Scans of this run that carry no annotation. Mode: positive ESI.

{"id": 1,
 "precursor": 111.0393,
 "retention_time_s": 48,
 "m_z": [79.0210, 96.0142, 99.0118, 99.9476],
 "abundance": [100, 67, 57, 70]}

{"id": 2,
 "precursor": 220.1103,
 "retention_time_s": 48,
 "m_z": [94.0626, 95.0097, 95.0622, 110.0714, 171.9098, 176.1160, 177.1182, 207.1062, 207.7561, 208.8176],
 "abundance": [33, 3, 28, 35, 27, 100, 32, 16, 18, 23]}

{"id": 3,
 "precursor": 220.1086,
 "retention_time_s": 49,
 "m_z": [94.0625, 113.0572, 174.1270, 176.1163, 178.9474, 185.1134],
 "abundance": [27, 42, 16, 100, 12, 29]}

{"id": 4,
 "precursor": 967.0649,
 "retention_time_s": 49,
 "m_z": [342.9260, 370.8161, 451.0388, 545.9684, 566.9433, 583.3384, 583.3912, 628.7010, 677.9833, 678.6642, 698.3079, 721.9500, 789.9921, 807.9972, 867.8107, 878.9555, 911.0936, 919.8995, 922.0062, 923.0114, 923.9678, 924.0379],
 "abundance": [15, 15, 22, 19, 19, 12, 15, 13, 16, 14, 11, 18, 13, 15, 14, 12, 11, 12, 100, 42, 13, 18]}

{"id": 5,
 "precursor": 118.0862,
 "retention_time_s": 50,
 "m_z": [117.7316, 117.9647, 118.0862, 118.1223],
 "abundance": [25, 21, 100, 19]}

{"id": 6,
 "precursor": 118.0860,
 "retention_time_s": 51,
 "m_z": [100.9478, 118.0859],
 "abundance": [7, 100]}

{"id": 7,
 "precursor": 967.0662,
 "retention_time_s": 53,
 "m_z": [220.0709, 247.9385, 250.9117, 348.9713, 367.9313, 399.0612, 475.0345, 543.9402, 552.3738, 556.0429, 676.0150, 677.9692, 679.0369, 725.6667, 750.2155, 795.4615, 809.7496, 819.1331, 887.1251, 906.6284, 922.0065, 923.0052],
 "abundance": [8, 6, 5, 5, 5, 8, 7, 6, 7, 6, 6, 7, 7, 6, 11, 6, 9, 7, 5, 6, 100, 13]}

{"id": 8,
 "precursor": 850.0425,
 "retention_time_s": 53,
 "m_z": [175.9918, 210.9602, 246.9191, 247.0111, 252.0845, 299.9281, 315.9458, 328.9677, 467.9726, 514.4375, 543.9525, 558.5912, 563.9603, 632.7698, 675.9767, 687.7729, 716.0115, 743.3163, 808.0063, 808.1721, 808.9994, 850.0341],
 "abundance": [17, 25, 21, 19, 17, 18, 17, 17, 22, 18, 18, 16, 16, 17, 34, 22, 15, 16, 100, 22, 33, 68]}

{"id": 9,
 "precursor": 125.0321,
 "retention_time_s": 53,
 "m_z": [90.2478],
 "abundance": [100]}

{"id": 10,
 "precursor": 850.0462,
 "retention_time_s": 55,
 "m_z": [166.0334, 233.0863, 254.9744, 262.9945, 317.9375, 368.9997, 424.7586, 495.9620, 503.2090, 543.9625, 583.9891, 636.0041, 661.8551, 675.9790, 697.9713, 731.6498, 770.7343, 801.6351, 807.9969, 808.0839, 809.0046, 850.0457],
 "abundance": [22, 20, 20, 18, 23, 21, 26, 22, 19, 24, 42, 18, 22, 32, 18, 21, 16, 21, 100, 30, 28, 28]}

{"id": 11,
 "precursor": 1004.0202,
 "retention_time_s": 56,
 "m_z": [156.0447, 486.8228, 524.9333, 558.7841, 626.8083, 754.8074, 772.7837, 811.0005, 872.0499, 908.5272, 921.9868, 922.8623, 943.9986, 944.9995, 946.0025, 946.0637, 960.8694, 965.8983, 974.0212],
 "abundance": [30, 31, 30, 32, 23, 27, 31, 26, 28, 34, 37, 12, 100, 48, 22, 24, 19, 19, 33]}

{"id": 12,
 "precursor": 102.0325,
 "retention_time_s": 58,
 "m_z": [79.0209, 83.0146, 88.0256],
 "abundance": [62, 100, 94]}

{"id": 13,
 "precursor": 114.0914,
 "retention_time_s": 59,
 "m_z": [96.2070, 114.0919],
 "abundance": [11, 100]}

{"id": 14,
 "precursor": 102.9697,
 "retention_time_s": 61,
 "m_z": [79.0139, 84.9640, 90.0213, 97.0289],
 "abundance": [40, 35, 37, 100]}

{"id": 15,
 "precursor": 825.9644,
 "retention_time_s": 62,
 "m_z": [183.0957, 239.9622, 262.8916, 322.9347, 324.9204, 331.9528, 333.9116, 449.9248, 461.9629, 546.7676, 577.9350, 581.9273, 583.9195, 693.9468, 695.9564, 696.9269, 722.9171, 740.9716, 790.7311, 822.0092, 823.5887, 825.9626],
 "abundance": [13, 20, 10, 17, 16, 10, 12, 11, 13, 12, 11, 24, 13, 15, 12, 10, 12, 13, 13, 12, 12, 100]}

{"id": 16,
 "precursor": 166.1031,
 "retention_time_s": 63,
 "m_z": [84.9640, 105.0309, 120.0771, 129.0594, 148.9722, 149.0013, 149.0232, 149.0828],
 "abundance": [24, 43, 100, 50, 64, 38, 33, 40]}

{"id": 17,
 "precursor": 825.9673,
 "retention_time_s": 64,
 "m_z": [225.1130, 236.9386, 266.8874, 284.8839, 337.9084, 344.0829, 456.9943, 467.9254, 468.8117, 484.8248, 540.9310, 561.9276, 583.9243, 650.1146, 681.4586, 693.9493, 707.1454, 730.6721, 758.3508, 822.0116, 823.0093, 825.9684],
 "abundance": [32, 37, 30, 29, 28, 40, 25, 21, 20, 32, 27, 28, 28, 30, 26, 26, 27, 23, 23, 23, 28, 100]}

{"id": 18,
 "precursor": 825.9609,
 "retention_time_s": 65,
 "m_z": [201.0684, 247.8886, 284.9174, 335.9016, 337.8865, 341.7968, 355.9092, 357.9110, 413.9549, 449.9122, 476.7781, 483.1585, 537.8976, 590.1617, 644.0261, 685.7518, 693.9626, 711.9678, 726.7706, 822.0098, 823.0257, 823.8170],
 "abundance": [69, 68, 54, 63, 40, 53, 56, 62, 53, 83, 46, 69, 50, 55, 60, 100, 60, 40, 73, 62, 51, 46]}

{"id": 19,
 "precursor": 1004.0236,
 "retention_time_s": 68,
 "m_z": [209.1192, 344.2452, 497.8767, 564.0832, 571.6533, 601.0925, 610.7815, 675.0543, 781.0010, 799.8805, 830.7298, 842.0846, 847.6548, 870.7882, 877.9715, 891.9338, 909.0666, 922.0170, 943.9839, 944.0417, 945.0024, 991.0576],
 "abundance": [37, 16, 18, 14, 23, 27, 21, 21, 17, 16, 15, 17, 21, 24, 18, 16, 19, 21, 100, 28, 42, 21]}

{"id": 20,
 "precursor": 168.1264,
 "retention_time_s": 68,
 "m_z": [89.0582, 116.9692, 122.1006, 123.0823, 137.0151, 142.9823, 143.9776, 151.0938],
 "abundance": [100, 38, 31, 49, 37, 48, 45, 43]}

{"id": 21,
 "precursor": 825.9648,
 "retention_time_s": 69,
 "m_z": [206.9716, 247.8885, 263.9041, 268.8754, 391.7838, 441.1049, 447.8947, 466.8940, 484.9692, 565.8788, 581.9269, 584.5970, 588.7138, 626.0620, 667.0721, 693.9335, 693.9807, 694.9131, 789.9990, 822.0491, 824.0167, 825.9661],
 "abundance": [15, 15, 18, 16, 21, 16, 25, 15, 24, 14, 26, 27, 22, 19, 25, 26, 19, 14, 16, 15, 22, 100]}

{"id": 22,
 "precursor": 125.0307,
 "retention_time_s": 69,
 "m_z": [106.0050, 107.9584, 125.0301],
 "abundance": [67, 100, 92]}

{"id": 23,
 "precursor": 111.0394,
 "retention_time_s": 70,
 "m_z": [88.0256, 91.0219, 96.0063, 100.0330, 109.0372],
 "abundance": [89, 97, 89, 89, 100]}

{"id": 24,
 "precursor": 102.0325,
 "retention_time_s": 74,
 "m_z": [79.0174, 88.0246, 97.0278, 100.0390],
 "abundance": [69, 100, 70, 16]}

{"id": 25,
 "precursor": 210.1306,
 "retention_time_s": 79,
 "m_z": [105.0309, 107.0658, 149.0595, 150.0660, 164.0058, 175.0927, 175.1225, 192.9572, 193.0373, 195.1227, 200.1110],
 "abundance": [49, 25, 33, 33, 43, 79, 43, 57, 62, 100, 71]}

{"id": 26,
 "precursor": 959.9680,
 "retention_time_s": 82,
 "m_z": [132.9181, 256.9304, 257.9606, 434.9678, 440.7874, 467.1386, 517.8608, 523.0900, 699.0011, 713.1684, 749.4914, 749.5349, 750.5040, 757.6663, 843.9600, 868.9350, 898.7562, 957.9858, 958.0444, 959.9648],
 "abundance": [5, 42, 34, 17, 40, 46, 15, 24, 39, 36, 19, 18, 33, 20, 40, 20, 27, 100, 43, 72]}

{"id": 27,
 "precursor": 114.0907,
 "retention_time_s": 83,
 "m_z": [97.0649, 114.0909],
 "abundance": [12, 100]}

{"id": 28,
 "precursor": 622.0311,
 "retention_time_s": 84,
 "m_z": [221.9652, 236.9720, 285.9583, 327.9587, 348.2844, 423.5017, 477.9982, 494.0203, 495.9929, 527.9615, 540.0154, 562.9266, 575.1040, 586.9107, 622.0304],
 "abundance": [43, 40, 52, 38, 12, 22, 26, 52, 32, 31, 16, 19, 28, 29, 100]}

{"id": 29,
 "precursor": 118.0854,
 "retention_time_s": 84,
 "m_z": [94.3249, 118.0862],
 "abundance": [16, 100]}

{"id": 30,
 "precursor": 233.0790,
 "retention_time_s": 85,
 "m_z": [111.0433, 119.0987, 151.0734, 163.0296, 163.0778, 172.0346, 173.9171, 186.9978, 187.0603, 199.1307, 205.0369, 233.0756],
 "abundance": [55, 40, 52, 46, 42, 38, 5, 54, 46, 35, 34, 100]}

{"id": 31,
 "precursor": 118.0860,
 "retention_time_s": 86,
 "m_z": [116.9670, 118.0854, 118.1058],
 "abundance": [12, 100, 48]}

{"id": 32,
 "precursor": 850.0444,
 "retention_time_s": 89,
 "m_z": [156.0421, 227.9207, 245.9485, 247.9385, 298.9167, 299.9315, 320.9192, 329.8696, 330.1116, 429.9442, 435.0258, 473.9042, 516.3554, 563.9720, 586.1213, 675.9776, 696.0031, 807.0814, 807.9956, 808.9905, 810.0039, 850.0516],
 "abundance": [19, 23, 15, 13, 19, 17, 22, 13, 16, 13, 14, 13, 12, 22, 12, 34, 25, 12, 100, 21, 22, 32]}

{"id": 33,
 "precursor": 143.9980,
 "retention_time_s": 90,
 "m_z": [81.0681, 84.9585, 86.0577, 103.0599, 125.0551, 125.0963, 125.9794, 126.9900, 134.9750],
 "abundance": [100, 56, 95, 77, 48, 70, 50, 69, 86]}

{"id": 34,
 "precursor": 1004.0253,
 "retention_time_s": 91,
 "m_z": [118.9469, 485.7574, 501.8277, 511.9201, 512.0776, 565.9022, 613.2156, 643.8543, 650.6719, 715.6392, 790.1049, 795.4279, 798.9359, 800.3019, 805.0104, 815.3141, 838.9259, 868.7241, 890.1118, 943.9932, 944.9875, 957.0278],
 "abundance": [14, 26, 34, 39, 22, 17, 29, 28, 32, 19, 24, 32, 23, 25, 31, 21, 26, 26, 24, 100, 42, 31]}

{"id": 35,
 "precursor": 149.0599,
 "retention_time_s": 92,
 "m_z": [81.1128, 113.9615, 133.0304, 149.0580],
 "abundance": [5, 13, 32, 100]}

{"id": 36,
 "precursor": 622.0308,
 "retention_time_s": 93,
 "m_z": [203.0548, 248.9192, 249.0540, 289.9355, 291.9327, 309.0789, 353.9464, 393.9664, 410.9628, 525.6300, 527.1807, 540.9536, 553.0092, 605.9219, 615.8962, 616.0837, 617.9553, 622.0258],
 "abundance": [29, 24, 40, 38, 29, 30, 21, 31, 29, 4, 39, 36, 31, 29, 25, 47, 21, 100]}

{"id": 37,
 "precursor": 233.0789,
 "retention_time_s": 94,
 "m_z": [86.0965, 169.9472, 175.0357, 215.0888, 217.1121, 217.1492, 225.0621, 233.0775],
 "abundance": [41, 58, 46, 39, 100, 50, 54, 73]}

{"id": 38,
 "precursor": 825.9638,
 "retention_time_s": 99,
 "m_z": [176.1369, 228.9138, 242.1906, 245.9329, 247.9260, 259.9504, 263.8948, 274.0107, 299.9246, 333.9113, 349.9895, 407.7051, 487.0199, 577.9729, 581.0021, 662.1007, 693.9331, 711.9531, 760.9529, 822.0252, 823.0236, 825.9636],
 "abundance": [13, 13, 14, 12, 10, 11, 11, 11, 11, 10, 14, 14, 10, 10, 11, 10, 15, 10, 9, 10, 11, 100]}

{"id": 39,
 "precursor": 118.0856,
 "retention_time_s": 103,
 "m_z": [107.5271, 118.0861],
 "abundance": [27, 100]}

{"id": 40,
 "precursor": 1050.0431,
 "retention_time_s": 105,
 "m_z": [105.9967, 114.1031, 129.0508, 132.0782, 327.9371, 433.9442, 552.9483, 561.1780, 712.7806, 781.4280, 883.7764, 929.0437, 944.0338, 1006.0388, 1025.2157],
 "abundance": [4, 100, 72, 47, 26, 50, 28, 37, 31, 19, 26, 23, 12, 19, 19]}

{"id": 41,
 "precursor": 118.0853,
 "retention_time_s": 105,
 "m_z": [101.4336, 118.0853],
 "abundance": [14, 100]}

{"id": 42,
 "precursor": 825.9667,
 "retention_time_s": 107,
 "m_z": [143.1058, 209.0960, 245.9360, 264.8935, 265.9007, 266.8773, 266.9326, 299.9211, 426.9286, 559.9260, 579.9290, 583.9045, 648.9537, 663.4055, 676.1749, 693.9277, 696.0344, 697.9658, 711.9476, 713.9594, 823.0308, 825.9648],
 "abundance": [25, 33, 23, 20, 20, 22, 29, 28, 26, 20, 22, 30, 21, 19, 25, 33, 18, 25, 18, 26, 28, 100]}

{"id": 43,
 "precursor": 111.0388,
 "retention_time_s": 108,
 "m_z": [79.0191, 87.0045, 90.5237, 99.5365, 107.5147],
 "abundance": [100, 91, 91, 97, 70]}

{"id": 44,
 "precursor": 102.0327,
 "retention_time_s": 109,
 "m_z": [79.0170, 88.0211, 97.0277],
 "abundance": [100, 93, 76]}

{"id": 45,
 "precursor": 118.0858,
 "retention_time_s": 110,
 "m_z": [117.1025, 118.0873, 118.3189],
 "abundance": [16, 100, 7]}

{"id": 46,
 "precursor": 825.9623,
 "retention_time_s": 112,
 "m_z": [229.9224, 247.9259, 266.8774, 287.8979, 288.8803, 299.9314, 324.8843, 337.8935, 340.8232, 357.9069, 378.8828, 460.9760, 496.1877, 505.1506, 577.9680, 588.7133, 649.8808, 672.9428, 690.0005, 693.9313, 777.8645, 825.9600],
 "abundance": [31, 58, 36, 33, 27, 31, 29, 29, 28, 25, 31, 27, 47, 35, 27, 27, 29, 27, 31, 43, 33, 100]}

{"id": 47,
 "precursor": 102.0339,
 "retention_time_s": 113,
 "m_z": [84.9603, 88.0225, 97.0288],
 "abundance": [21, 100, 26]}

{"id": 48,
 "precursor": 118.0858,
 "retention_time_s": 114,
 "m_z": [95.9790, 118.0865],
 "abundance": [19, 100]}

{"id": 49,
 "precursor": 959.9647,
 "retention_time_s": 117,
 "m_z": [164.9261, 386.0129, 401.2961, 426.8508, 439.9281, 451.4819, 526.8751, 564.9897, 601.9355, 653.0624, 689.2176, 699.0116, 713.9702, 759.2703, 778.9796, 825.9747, 872.8186, 917.8862, 945.0056, 956.8861, 958.0204, 959.9651],
 "abundance": [30, 30, 20, 26, 17, 20, 33, 24, 28, 25, 18, 21, 16, 24, 20, 18, 21, 14, 16, 18, 24, 100]}

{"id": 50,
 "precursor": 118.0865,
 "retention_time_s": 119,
 "m_z": [118.0857, 118.1288],
 "abundance": [100, 25]}

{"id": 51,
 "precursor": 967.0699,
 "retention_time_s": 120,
 "m_z": [229.9166, 250.9055, 279.1319, 301.1413, 337.0903, 342.0209, 366.8074, 421.2019, 453.9565, 521.8906, 571.0023, 590.9443, 677.9757, 683.9568, 784.7387, 789.9575, 789.9896, 852.9763, 873.9000, 907.1854, 922.0085, 922.8984],
 "abundance": [12, 15, 18, 14, 16, 15, 14, 10, 13, 13, 10, 14, 19, 11, 11, 25, 18, 11, 11, 11, 100, 10]}

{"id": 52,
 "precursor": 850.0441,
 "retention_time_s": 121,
 "m_z": [175.9878, 319.9277, 319.9550, 320.9052, 337.9231, 346.9726, 359.9409, 389.9641, 392.9454, 419.0424, 500.8353, 504.2489, 535.9720, 541.9810, 566.9385, 655.9619, 675.9719, 693.9964, 695.9984, 808.0003, 809.0033, 850.0455],
 "abundance": [31, 27, 15, 13, 18, 19, 15, 14, 15, 15, 12, 16, 15, 15, 13, 14, 20, 15, 18, 100, 13, 46]}

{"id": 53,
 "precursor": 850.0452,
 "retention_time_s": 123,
 "m_z": [215.9675, 258.9643, 277.9673, 291.9330, 299.9317, 319.9337, 339.9396, 383.1166, 391.9413, 431.9426, 439.9909, 461.9031, 491.9727, 558.9345, 655.9923, 675.9692, 695.9688, 703.0175, 808.0006, 808.9996, 847.9559, 850.0413],
 "abundance": [15, 21, 12, 13, 12, 11, 12, 14, 14, 11, 12, 13, 12, 13, 13, 17, 12, 14, 100, 22, 18, 31]}

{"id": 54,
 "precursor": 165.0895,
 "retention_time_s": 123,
 "m_z": [84.9622, 98.9741, 102.9974, 106.9425, 106.9630, 121.0616, 131.0659, 136.0836],
 "abundance": [86, 65, 79, 26, 75, 62, 43, 100]}

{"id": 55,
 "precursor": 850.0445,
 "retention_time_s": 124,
 "m_z": [227.9297, 246.9130, 247.9042, 248.9131, 368.9198, 431.9426, 434.9100, 451.9469, 452.9364, 472.9356, 481.9838, 529.9600, 543.9543, 563.9614, 675.9724, 751.8666, 807.9987, 808.0608, 808.5963, 808.9852, 810.0070, 850.0561],
 "abundance": [17, 26, 11, 14, 12, 14, 13, 16, 10, 11, 17, 16, 10, 14, 15, 12, 100, 20, 12, 11, 17, 34]}

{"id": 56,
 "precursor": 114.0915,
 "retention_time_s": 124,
 "m_z": [97.0297, 114.0909],
 "abundance": [35, 100]}

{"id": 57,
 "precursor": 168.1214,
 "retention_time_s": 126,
 "m_z": [98.9504, 105.0309, 107.0864, 116.9692, 121.0265, 123.0822, 141.0869, 151.0971],
 "abundance": [21, 38, 30, 32, 34, 17, 14, 100]}

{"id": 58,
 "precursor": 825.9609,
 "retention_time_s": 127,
 "m_z": [256.9592, 259.0635, 263.9111, 278.8862, 295.9171, 300.7688, 385.9857, 397.0346, 446.0622, 467.9254, 513.9689, 549.7933, 554.0667, 584.9094, 647.1476, 721.2343, 743.7828, 754.7529, 822.0172, 823.0107, 824.0452, 825.9661],
 "abundance": [20, 24, 23, 32, 22, 22, 31, 21, 19, 21, 26, 23, 20, 19, 21, 24, 22, 34, 23, 21, 20, 100]}

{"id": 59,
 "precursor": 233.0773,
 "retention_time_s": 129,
 "m_z": [159.1140, 165.9566, 179.1069, 197.1384, 199.0999, 199.1280, 203.1540, 204.9715, 217.1083, 233.0763],
 "abundance": [22, 28, 31, 31, 24, 24, 37, 23, 24, 100]}

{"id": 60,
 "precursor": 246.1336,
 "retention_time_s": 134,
 "m_z": [132.0299, 133.0334, 151.0833, 156.0794, 159.0088, 193.1286, 200.1252, 207.0974, 211.1335],
 "abundance": [100, 48, 43, 32, 36, 29, 38, 21, 36]}

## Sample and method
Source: Homo sapiens
Mass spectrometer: maXis
Study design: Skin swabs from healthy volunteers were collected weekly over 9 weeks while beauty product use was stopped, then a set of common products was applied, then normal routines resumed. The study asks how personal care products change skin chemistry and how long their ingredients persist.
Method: C18 positive ESI, maXis Q-TOF
Treatment: personal products before study
Time: week 0.5
Clinical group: healthy
Material: skin swab, Face
Study: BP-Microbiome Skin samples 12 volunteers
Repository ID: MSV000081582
